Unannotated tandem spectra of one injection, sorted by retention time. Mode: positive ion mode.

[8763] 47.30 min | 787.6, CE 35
picco 506.5: 1000
picco 507.6: 772
picco 659.4: 598
picco 764.4: 596
picco 716.9: 570
picco 523.3: 543
picco 505.2: 514
picco 504.4: 511
picco 522.4: 405
picco 525.4: 366
picco 769.7: 357
picco 737.4: 344
picco 502.4: 286
picco 625.5: 281
picco 421.1: 259
picco 661.7: 244
picco 497.2: 244
picco 675.5: 234
picco 728.4: 217
picco 503.3: 200
picco 554.8: 192
picco 602.4: 178
picco 766.7: 132
picco 429.3: 112
picco 285.3: 69
picco 521.5: 64

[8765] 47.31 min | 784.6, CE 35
picco 502.3: 1000
picco 504.3: 845
picco 520.4: 220
picco 445.3: 209
picco 522.2: 174
picco 766.9: 154
picco 387.2: 73
picco 453.6: 47

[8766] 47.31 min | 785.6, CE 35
picco 504.3: 1000
picco 520.4: 531
picco 502.3: 389
picco 503.4: 324
picco 522.4: 317
picco 505.6: 268
picco 523.3: 217
picco 602.4: 94
picco 739.2: 61
picco 361.0: 49
picco 643.4: 45

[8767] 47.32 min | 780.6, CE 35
picco 500.2: 1000
picco 518.3: 867
picco 520.3: 551
picco 553.6: 518
picco 298.8: 385
picco 339.4: 381
picco 597.5: 340
picco 502.5: 324
picco 463.1: 323
picco 424.1: 307
picco 561.9: 292
picco 721.3: 195
picco 586.4: 194
picco 659.5: 170
picco 493.4: 161
picco 702.6: 158
picco 737.6: 152
picco 450.2: 149
picco 608.4: 128
picco 444.4: 121
picco 639.5: 109
picco 671.2: 98
picco 378.6: 90
picco 548.6: 89
picco 626.4: 88
picco 525.2: 80
picco 377.3: 73
picco 717.6: 53
picco 678.5: 45

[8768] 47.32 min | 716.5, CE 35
picco 575.5: 1000
picco 574.9: 99

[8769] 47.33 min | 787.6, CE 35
picco 763.8: 1000
picco 504.4: 962
picco 505.9: 580
picco 646.4: 457
picco 740.6: 441
picco 522.5: 405
picco 521.5: 379
picco 770.3: 374
picco 625.2: 314
picco 502.5: 311
picco 503.3: 284
picco 296.0: 271
picco 520.0: 268
picco 361.5: 262
picco 507.3: 258
picco 604.5: 238
picco 446.3: 230
picco 649.4: 211
picco 335.3: 194
picco 713.7: 164
picco 647.8: 155
picco 731.2: 146
picco 489.4: 144
picco 525.5: 141
picco 389.6: 139
picco 661.3: 136
picco 471.1: 124
picco 734.9: 116
picco 523.6: 111
picco 506.6: 75
picco 537.1: 60
picco 560.1: 55
picco 614.3: 55
picco 232.5: 50
picco 659.9: 50

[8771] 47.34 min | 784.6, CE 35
picco 504.4: 1000
picco 601.5: 764
picco 522.5: 588
picco 520.3: 226
picco 502.4: 183
picco 643.5: 138

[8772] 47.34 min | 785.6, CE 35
picco 504.3: 1000
picco 502.4: 890
picco 522.3: 703
picco 520.3: 425
picco 503.2: 204
picco 554.3: 202
picco 601.5: 180
picco 317.4: 176
picco 445.3: 139
picco 505.4: 116
picco 602.5: 107
picco 446.1: 106
picco 307.5: 95
picco 569.1: 86
picco 518.9: 83
picco 523.3: 73
picco 643.4: 54
picco 469.0: 43
picco 313.2: 42

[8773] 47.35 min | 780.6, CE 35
picco 721.3: 1000
picco 502.4: 808
picco 520.5: 670
picco 500.5: 508
picco 518.6: 501
picco 597.8: 380
picco 553.4: 279
picco 505.5: 257
picco 597.2: 236
picco 761.8: 214
picco 548.4: 173
picco 261.3: 164
picco 639.5: 145
picco 474.6: 138
picco 681.0: 127
picco 760.5: 119
picco 463.0: 116
picco 441.3: 113
picco 608.3: 96
picco 486.6: 96
picco 642.3: 94
picco 586.3: 87
picco 475.5: 83
picco 603.6: 82
picco 305.4: 75
picco 702.3: 72
picco 697.4: 51
picco 361.1: 49
picco 268.3: 43
picco 358.2: 42
picco 493.4: 40
picco 416.2: 40

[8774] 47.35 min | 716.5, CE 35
picco 575.4: 1000

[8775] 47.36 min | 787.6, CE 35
picco 589.8: 1000
picco 507.5: 901
picco 504.2: 898
picco 523.4: 883
picco 502.3: 845
picco 645.8: 827
picco 505.2: 734
picco 731.5: 689
picco 453.0: 602
picco 492.2: 590
picco 647.4: 562
picco 320.3: 532
picco 520.1: 478
picco 625.4: 478
picco 689.5: 463
picco 521.2: 449
picco 701.8: 417
picco 669.3: 414
picco 471.1: 412
picco 447.2: 365
picco 508.7: 357
picco 499.3: 353
picco 769.3: 328
picco 659.3: 316
picco 712.9: 294
picco 556.2: 292
picco 553.3: 289
picco 500.3: 277
picco 646.6: 245
picco 506.3: 245
picco 595.3: 226
picco 727.0: 224
picco 645.2: 221
picco 524.1: 216
picco 603.4: 186
picco 601.4: 185

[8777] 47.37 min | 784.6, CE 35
picco 520.3: 1000
picco 504.5: 962
picco 502.2: 684
picco 686.1: 214
picco 643.5: 172
picco 522.5: 132
picco 601.1: 46

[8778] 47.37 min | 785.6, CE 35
picco 504.4: 1000
picco 520.0: 568
picco 521.3: 484
picco 503.3: 386
picco 522.3: 317
picco 523.0: 277
picco 644.8: 164
picco 660.6: 159
picco 502.3: 146
picco 601.2: 57

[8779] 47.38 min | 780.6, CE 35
picco 500.3: 1000
picco 518.2: 604
picco 502.4: 587
picco 721.2: 268
picco 676.3: 194
picco 585.9: 177
picco 756.4: 161
picco 597.4: 134
picco 478.0: 121
picco 762.4: 113
picco 608.8: 107
picco 626.2: 104
picco 485.3: 95
picco 608.0: 94
picco 568.5: 89
picco 569.7: 65
picco 564.6: 63
picco 262.5: 60
picco 520.5: 56
picco 650.5: 54
picco 634.2: 52
picco 712.2: 52
picco 399.4: 44

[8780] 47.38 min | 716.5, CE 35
picco 575.4: 1000

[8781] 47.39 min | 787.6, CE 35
picco 503.3: 1000
picco 299.1: 985
picco 631.6: 894
picco 645.9: 808
picco 523.2: 801
picco 499.3: 752
picco 471.5: 677
picco 522.2: 643
picco 507.4: 642
picco 520.0: 595
picco 604.3: 567
picco 328.6: 538
picco 505.4: 500
picco 335.5: 479
picco 290.3: 474
picco 603.3: 447
picco 575.4: 436
picco 348.3: 435
picco 675.5: 426
picco 759.8: 422
picco 647.5: 399
picco 680.8: 367
picco 506.3: 348
picco 275.2: 325
picco 293.1: 319
picco 550.5: 312
picco 374.3: 290
picco 317.5: 285
picco 753.5: 275
picco 678.5: 265
picco 345.2: 251
picco 764.1: 247
picco 498.1: 231
picco 446.4: 226
picco 561.0: 221
picco 527.5: 214

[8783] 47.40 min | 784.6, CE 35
picco 502.4: 1000
picco 504.5: 970
picco 520.1: 682
picco 643.6: 596
picco 522.0: 488
picco 522.6: 246
picco 641.1: 206
picco 601.5: 182
picco 317.5: 142
picco 525.3: 134
picco 525.9: 112
picco 331.2: 89
picco 336.5: 87
picco 253.2: 72
picco 453.1: 43

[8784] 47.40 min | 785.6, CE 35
picco 502.4: 1000
picco 504.3: 998
picco 505.3: 818
picco 520.4: 659
picco 522.3: 411
picco 443.4: 216
picco 336.2: 172
picco 503.2: 147
picco 601.9: 147
picco 523.2: 113
picco 521.4: 107
picco 506.1: 74
picco 686.9: 73
picco 453.0: 72
picco 766.2: 69
picco 602.8: 58
picco 644.3: 44

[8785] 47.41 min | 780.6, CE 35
picco 502.5: 1000
picco 520.5: 652
picco 500.2: 617
picco 721.4: 616
picco 567.7: 593
picco 501.8: 538
picco 553.4: 502
picco 586.5: 479
picco 762.4: 423
picco 608.4: 367
picco 424.1: 234
picco 597.2: 227
picco 331.3: 226
picco 617.2: 214
picco 382.5: 214
picco 568.4: 167
picco 636.5: 157
picco 296.4: 144
picco 307.4: 131
picco 441.2: 123
picco 569.3: 120
picco 495.2: 110
picco 336.2: 108
picco 763.6: 103
picco 335.2: 100
picco 353.4: 99
picco 312.4: 96
picco 716.5: 86
picco 519.6: 85
picco 444.1: 78
picco 736.5: 76
picco 516.4: 75
picco 310.7: 62
picco 338.5: 59
picco 539.4: 55
picco 409.2: 55

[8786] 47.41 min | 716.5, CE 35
picco 575.4: 1000

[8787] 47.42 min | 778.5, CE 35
picco 585.4: 1000
picco 500.2: 350
picco 469.3: 275
picco 504.1: 260
picco 493.5: 178
picco 306.9: 144
picco 502.4: 116
picco 567.5: 112
picco 475.4: 105
picco 335.3: 104
picco 605.3: 98
picco 637.4: 97
picco 477.2: 96
picco 487.5: 85
picco 308.1: 83
picco 518.3: 73
picco 663.3: 73
picco 511.3: 69
picco 404.9: 67
picco 333.2: 65
picco 309.3: 62
picco 389.5: 61
picco 387.5: 60
picco 397.1: 57
picco 501.5: 57
picco 445.4: 54
picco 301.1: 51
picco 305.3: 51
picco 452.4: 49
picco 595.4: 49
picco 515.5: 48
picco 395.1: 46
picco 361.2: 46
picco 727.2: 45
picco 514.5: 43
picco 241.5: 43

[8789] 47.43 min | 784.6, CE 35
picco 504.3: 1000
picco 502.5: 902
picco 520.5: 806
picco 522.1: 411
picco 643.5: 66
picco 319.4: 50

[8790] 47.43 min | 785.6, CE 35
picco 502.3: 1000
picco 504.5: 934
picco 520.5: 521
picco 659.8: 308
picco 645.5: 260
picco 503.5: 249
picco 523.0: 200
picco 522.3: 193
picco 508.3: 190
picco 521.2: 186
picco 762.2: 87
picco 323.3: 86
picco 505.3: 84
picco 615.1: 70

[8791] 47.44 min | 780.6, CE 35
picco 502.3: 1000
picco 500.3: 858
picco 586.6: 743
picco 721.5: 550
picco 520.0: 477
picco 585.9: 475
picco 307.6: 347
picco 336.4: 317
picco 762.8: 297
picco 568.5: 269
picco 597.5: 229
picco 518.2: 215
picco 608.3: 212
picco 490.4: 193
picco 697.7: 188
picco 587.4: 143
picco 639.5: 140
picco 441.1: 136
picco 501.2: 130
picco 618.2: 127
picco 735.3: 125
picco 617.4: 115
picco 523.1: 95
picco 408.4: 92
picco 520.6: 90
picco 749.2: 89
picco 472.5: 88
picco 482.4: 86
picco 380.3: 84
picco 701.4: 84
picco 335.3: 84
picco 331.6: 77
picco 431.2: 76
picco 734.1: 65
picco 736.2: 64
picco 757.8: 63

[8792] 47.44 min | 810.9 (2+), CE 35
picco 736.5: 1000
picco 680.0: 494
picco 788.0: 172
picco 1164.6: 156
picco 722.6: 144
picco 666.0: 137
picco 1165.5: 103
picco 1221.7: 83
picco 737.4: 75
picco 793.1: 74
picco 1065.5: 70
picco 727.9: 65
picco 680.9: 60
picco 994.4: 60
picco 1222.6: 44

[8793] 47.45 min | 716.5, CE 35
picco 575.4: 1000

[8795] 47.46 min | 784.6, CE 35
picco 502.3: 1000
picco 504.5: 680
picco 520.4: 286
picco 643.4: 131
picco 738.3: 119
picco 341.4: 106
picco 522.5: 66

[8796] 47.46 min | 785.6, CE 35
picco 504.4: 1000
picco 502.3: 642
picco 520.1: 310
picco 522.3: 273
picco 505.8: 160
picco 503.3: 115
picco 601.5: 100
picco 643.7: 72
picco 341.5: 65
picco 335.3: 62
picco 520.9: 61
picco 402.3: 47
picco 485.2: 47
picco 602.4: 43

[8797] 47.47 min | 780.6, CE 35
picco 500.3: 1000
picco 721.6: 792
picco 520.3: 774
picco 518.4: 765
picco 502.3: 469
picco 587.5: 369
picco 597.5: 365
picco 526.4: 320
picco 568.5: 298
picco 416.3: 283
picco 495.4: 279
picco 307.2: 261
picco 607.9: 237
picco 575.3: 225
picco 501.3: 219
picco 585.4: 211
picco 488.5: 207
picco 720.9: 201
picco 569.4: 197
picco 336.4: 182
picco 308.4: 173
picco 519.3: 170
picco 532.4: 170
picco 410.4: 141
picco 333.1: 140
picco 623.6: 139
picco 586.4: 138
picco 459.3: 137
picco 486.4: 128
picco 455.5: 124
picco 375.2: 123
picco 303.3: 118
picco 259.7: 100
picco 644.8: 96
picco 595.2: 92
picco 357.3: 89

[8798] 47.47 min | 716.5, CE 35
picco 575.4: 1000

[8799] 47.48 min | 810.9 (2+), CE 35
picco 736.5: 1000
picco 679.8: 359
picco 680.4: 292
picco 1164.5: 172
picco 666.0: 137
picco 788.6: 135
picco 722.9: 131
picco 793.2: 112
picco 737.4: 109
picco 1165.5: 107
picco 722.3: 96
picco 787.8: 87
picco 1065.5: 80
picco 1221.5: 70
picco 727.6: 58
picco 1222.6: 50
picco 994.4: 42

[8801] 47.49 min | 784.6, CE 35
picco 522.5: 1000
picco 520.4: 811
picco 504.5: 797
picco 351.2: 479
picco 502.2: 380
picco 601.8: 371
picco 644.7: 334
picco 505.9: 231
picco 343.1: 63
picco 453.1: 60

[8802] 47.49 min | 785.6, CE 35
picco 502.2: 1000
picco 644.7: 438
picco 643.8: 346
picco 504.0: 248
picco 289.5: 223
picco 544.2: 179
picco 505.3: 163
picco 520.4: 146
picco 484.8: 142
picco 522.6: 126
picco 742.7: 119
picco 335.4: 83
picco 293.3: 74
picco 628.2: 73
picco 632.0: 69
picco 601.4: 61
picco 518.8: 54
picco 626.3: 53
picco 359.3: 49
picco 448.4: 48
picco 468.7: 40

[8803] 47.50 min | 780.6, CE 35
picco 586.6: 1000
picco 721.5: 674
picco 502.4: 429
picco 597.4: 416
picco 520.2: 327
picco 763.3: 264
picco 642.5: 243
picco 518.3: 220
picco 494.2: 195
picco 587.3: 191
picco 446.2: 185
picco 517.6: 182
picco 513.6: 169
picco 378.6: 155
picco 500.4: 152
picco 585.5: 137
picco 384.4: 135
picco 269.5: 125
picco 498.6: 115
picco 568.3: 113
picco 369.2: 112
picco 309.3: 108
picco 444.0: 82
picco 495.3: 80
picco 254.3: 74
picco 538.1: 69
picco 336.3: 64
picco 333.4: 59
picco 490.5: 56
picco 596.4: 53
picco 608.1: 40

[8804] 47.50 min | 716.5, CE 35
picco 575.5: 1000

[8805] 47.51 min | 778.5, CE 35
picco 585.4: 1000
picco 335.4: 565
picco 567.4: 406
picco 309.4: 207
picco 502.3: 155
picco 636.6: 147
picco 518.3: 145
picco 443.5: 117
picco 493.4: 113
picco 500.5: 111
picco 463.0: 111
picco 759.8: 102
picco 337.4: 101
picco 511.7: 94
picco 615.6: 88
picco 469.4: 85
picco 433.3: 82
picco 363.5: 82
picco 306.8: 80
picco 313.4: 79
picco 509.8: 70
picco 307.5: 68
picco 497.0: 68
picco 601.6: 64
picco 375.3: 61
picco 301.2: 61
picco 693.3: 57
picco 365.4: 56
picco 308.4: 56
picco 471.3: 55
picco 674.3: 54
picco 752.5: 52
picco 333.4: 51
picco 383.6: 51
picco 379.0: 50
picco 293.9: 47

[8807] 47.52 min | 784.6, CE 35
picco 504.2: 1000
picco 520.5: 921
picco 502.5: 865
picco 522.3: 405
picco 601.7: 303
picco 738.1: 254
picco 553.2: 181
picco 500.6: 87
picco 387.4: 42

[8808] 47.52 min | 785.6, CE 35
picco 504.3: 1000
picco 502.3: 785
picco 522.3: 689
picco 520.2: 533
picco 645.9: 182
picco 505.6: 172
picco 336.7: 114
picco 331.4: 102
picco 643.5: 96
picco 601.4: 90
picco 351.3: 89
picco 523.3: 65
picco 741.4: 63
picco 649.1: 62
picco 686.4: 61
picco 341.3: 59
picco 618.5: 57
picco 461.2: 55
picco 472.1: 51
picco 446.3: 48
picco 632.2: 45
picco 469.4: 41
picco 397.4: 40

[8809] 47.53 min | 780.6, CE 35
picco 586.5: 1000
picco 721.2: 929
picco 500.5: 627
picco 502.6: 619
picco 308.2: 595
picco 638.6: 509
picco 587.5: 508
picco 470.6: 465
picco 494.3: 442
picco 323.3: 330
picco 726.2: 309
picco 495.0: 302
picco 359.5: 289
picco 469.4: 208
picco 501.5: 206
picco 520.4: 184
picco 489.6: 175
picco 338.3: 164
picco 558.8: 163
picco 730.5: 155
picco 591.5: 155
picco 475.6: 139
picco 585.2: 139
picco 608.5: 122
picco 568.7: 120
picco 446.3: 114
picco 294.5: 105
picco 437.3: 100
picco 310.9: 87
picco 597.4: 70
picco 639.2: 70

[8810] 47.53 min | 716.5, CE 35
picco 575.4: 1000

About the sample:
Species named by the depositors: Spinacia oleracea
Instrument: LTQ-FT (Thermo Fisher Scientific)
Sample: cultivar: Kurohaminstarland; organism: Spinacia oleracea; tissue: leaf
Data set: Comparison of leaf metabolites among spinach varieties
